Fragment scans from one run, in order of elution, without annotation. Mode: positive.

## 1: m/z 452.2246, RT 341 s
	69.0703|3
	81.0703|3
	83.0858|3
	93.0700|3
	95.0855|4
	107.0857|3
	121.1012|3
	149.1918|3
	177.0359|3
	226.2743|3
	307.1135|3
	311.2582|46
	312.2655|3
	333.1329|4
	335.1461|17
	337.1638|3
	407.1671|4
	411.1988|57
	412.2031|3
	429.2098|100
	430.2118|16
	441.1717|3

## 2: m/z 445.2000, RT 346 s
	59.0226|2
	98.9069|2
	152.1933|2
	172.9523|2
	265.9786|3
	314.8486|3
	405.1639|4
	410.1912|3
	425.1768|36
	426.1857|5
	427.1941|11
	443.1874|4
	445.2036|100

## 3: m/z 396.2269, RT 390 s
	67.0533|3
	102.9977|3
	172.0503|7
	189.0059|5
	247.1671|47
	355.1796|25
	362.3073|4
	396.2280|100

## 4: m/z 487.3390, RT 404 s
	96.0221|4
	104.1077|6
	146.9816|25
	337.2729|31
	487.3389|100

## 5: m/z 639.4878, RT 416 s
	321.2102|41
	339.2214|100
	340.2249|7
	357.2316|72
	358.2379|2
	362.2374|2
	375.2430|6
	380.2470|7
	639.4869|16

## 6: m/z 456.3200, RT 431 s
	115.0368|6
	321.2767|42
	322.2813|4
	456.3218|100

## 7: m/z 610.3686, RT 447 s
	55.9349|25
	72.9376|8
	79.0545|20
	90.9480|17
	129.9717|6
	151.9771|20
	165.9713|8
	183.9822|10
	210.0555|6
	237.0607|6
	255.0671|10
	264.0817|11
	276.0797|9
	282.1068|6
	284.1239|5
	287.0745|6
	310.1016|7
	328.1130|10
	329.9536|6
	330.1271|56
	332.1438|100
	333.1494|29

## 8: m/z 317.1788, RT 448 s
	53.9702|2
	56.9653|3
	69.8937|2
	75.0129|2
	168.0787|3
	306.2596|3
	317.1785|100

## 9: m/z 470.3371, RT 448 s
	98.9843|3
	155.0103|5
	213.0890|4
	321.2766|57
	322.2807|3
	470.3373|100

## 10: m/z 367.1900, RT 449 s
	116.9722|38
	116.9847|19
	131.0005|15
	143.0004|8
	145.0161|14
	157.0159|16
	158.9954|18
	170.9956|18
	173.0107|45
	174.9901|67
	177.0060|39
	181.0527|20
	185.0114|13
	187.0265|15
	189.0057|59
	191.0212|14
	199.0266|15
	203.0215|13
	285.1370|15
	303.1465|100
	321.1575|67
	339.1679|19

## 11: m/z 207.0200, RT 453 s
	115.9642|100
	116.9722|6
	133.9748|43
	156.9909|6
	165.9911|6
	184.0018|13

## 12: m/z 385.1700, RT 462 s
	131.0004|14
	140.9845|25
	143.0005|19
	155.0004|20
	157.0159|13
	167.0004|18
	169.0161|24
	170.9951|17
	174.9902|41
	177.0207|12
	185.0108|22
	186.9904|15
	189.0059|100
	197.0110|14
	203.0212|19
	205.0150|14
	209.0109|19
	211.0265|24
	215.0206|21
	223.0264|20
	237.0424|16
	385.1680|84

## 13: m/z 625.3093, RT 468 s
	124.9380|7
	268.9869|3
	269.0163|100
	415.7402|2
	463.2201|69
	464.2206|6
	625.3099|18

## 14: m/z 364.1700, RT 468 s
	132.9957|30
	142.9799|36
	144.9959|26
	156.9957|36
	159.0115|33
	168.9960|25
	171.0114|35
	176.9852|55
	179.0163|23
	185.0268|28
	187.0064|43
	191.0010|100
	201.0206|24
	203.0013|28
	205.0169|34
	211.0065|21
	213.0215|44
	225.0216|47
	227.0378|39
	231.0326|70
	267.0688|24
	364.1648|27

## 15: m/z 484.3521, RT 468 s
	186.0656|1
	321.2766|47
	322.2801|5
	443.1219|1
	484.3525|100

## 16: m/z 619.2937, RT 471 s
	57.9609|6
	128.9571|6
	154.9424|14
	172.9529|51
	190.9639|9
	192.0964|7
	210.9685|26
	228.9414|8
	228.9790|33
	242.9936|11
	299.0194|42
	317.0334|7
	339.2219|31
	457.2045|12
	475.2133|100
	619.3005|47

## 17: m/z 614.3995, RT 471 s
	55.9349|11
	72.9374|6
	90.9477|9
	129.9712|6
	151.9770|8
	165.9710|6
	183.9820|6
	227.0517|4
	255.0680|6
	256.0754|5
	263.0731|5
	269.0833|4
	275.0728|16
	277.0883|15
	278.0966|14
	289.0895|5
	291.1037|4
	295.0988|8
	330.1269|5
	332.1427|15
	334.1591|100
	335.1649|10

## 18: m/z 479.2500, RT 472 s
	62.9822|40
	124.9378|17
	153.9934|2
	156.9641|28
	169.0168|2
	173.0023|2
	196.9950|4
	302.9456|3
	315.2298|12
	316.2321|5
	447.2244|62
	448.2274|4
	479.2507|100

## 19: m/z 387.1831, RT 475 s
	131.0005|8
	143.0004|9
	155.0000|16
	157.0162|18
	169.0157|17
	170.9952|8
	174.9903|53
	177.0215|17
	185.0105|27
	189.0057|100
	191.0004|8
	199.0266|20
	201.0060|8
	203.0213|27
	207.0318|8
	213.0421|18
	231.0681|16
	239.0582|14
	251.0566|8
	347.1672|21
	379.1585|34
	387.1842|63

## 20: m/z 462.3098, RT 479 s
	53.9135|2
	70.9517|2
	126.0219|3
	135.0721|3
	186.0649|4
	245.2202|3
	251.0108|3
	293.0662|3
	299.2345|54
	300.2388|4
	337.2517|3
	462.3127|100

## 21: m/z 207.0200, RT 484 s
	115.9642|100
	116.9722|6
	133.9748|41
	156.9908|5
	165.9910|6
	184.0017|12

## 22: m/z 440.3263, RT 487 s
	57.0703|1
	158.0340|20
	159.0381|1
	160.0497|2
	176.0446|1
	199.0733|2
	305.2809|9
	440.3264|100

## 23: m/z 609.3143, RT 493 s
	57.0340|4
	59.0498|7
	72.0098|4
	122.9286|5
	126.8690|4
	182.2308|4
	269.0165|100
	323.3235|5
	447.2234|69
	471.7874|4
	609.3136|16

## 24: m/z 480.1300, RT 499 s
	57.9353|60
	62.9822|59
	124.9377|45
	129.9925|34
	153.9924|100
	156.9640|50
	169.0161|33
	212.8994|35
	254.9251|37
	280.9407|32
	298.9523|39
	302.9471|42
	310.9518|37
	312.9671|36
	361.0040|36
	417.0666|56
	431.0464|32
	435.0766|42
	438.1113|33
	447.2267|65
	449.0557|55
	453.0876|36

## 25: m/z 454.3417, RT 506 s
	172.0496|11
	173.0543|1
	213.0890|2
	305.2812|8
	454.3421|100

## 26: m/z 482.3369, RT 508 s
	104.1072|3
	186.0647|5
	187.0731|4
	247.8903|3
	282.9389|3
	319.2611|17
	326.8885|3
	341.1841|3
	341.3013|4
	482.3359|100

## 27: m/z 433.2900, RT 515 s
	95.0857|3
	112.0578|3
	150.0678|14
	151.0757|43
	165.0908|4
	169.0258|5
	188.1074|18
	191.1075|5
	202.1228|3
	203.1179|13
	216.1399|61
	231.1503|45
	258.1853|4
	346.1951|3
	349.1922|3
	375.2085|28
	376.2131|4
	377.2221|16
	414.3489|18
	415.3577|5
	433.2841|100

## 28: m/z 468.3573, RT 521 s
	186.0656|11
	187.0363|4
	279.2687|1
	305.2815|9
	468.3579|100

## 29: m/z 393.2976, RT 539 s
	58.9666|2
	71.0858|4
	94.9120|3
	126.8671|2
	149.0232|6
	162.9882|3
	184.0735|13
	203.2061|3
	207.8394|2
	268.7087|3
	393.2980|100

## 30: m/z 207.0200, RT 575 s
	115.9642|100
	116.9724|5
	133.9748|44
	138.9801|2
	142.9748|2
	156.9909|7
	165.1137|2
	165.9912|7
	184.0018|13

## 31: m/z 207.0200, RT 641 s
	115.9642|100
	116.9721|6
	133.9748|41
	156.9907|6
	165.1142|6
	165.9910|7
	184.0023|14

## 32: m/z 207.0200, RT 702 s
	115.9642|100
	116.9722|6
	124.0872|3
	133.9748|44
	138.9803|3
	148.0868|2
	156.9908|7
	165.1135|4
	165.9911|6
	166.0973|2
	184.0018|12

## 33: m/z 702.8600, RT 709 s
	59.0497|10
	64.9778|6
	90.9768|49
	96.0435|4
	138.0546|5
	158.9644|50
	184.0738|84
	204.0869|7
	226.9518|100
	362.9293|8
	494.3886|5
	580.5825|6

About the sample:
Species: Mus musculus
Acquired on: Q Exactive
Run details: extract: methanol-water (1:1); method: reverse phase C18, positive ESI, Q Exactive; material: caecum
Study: ABX 3D Mouse Plates 1-16
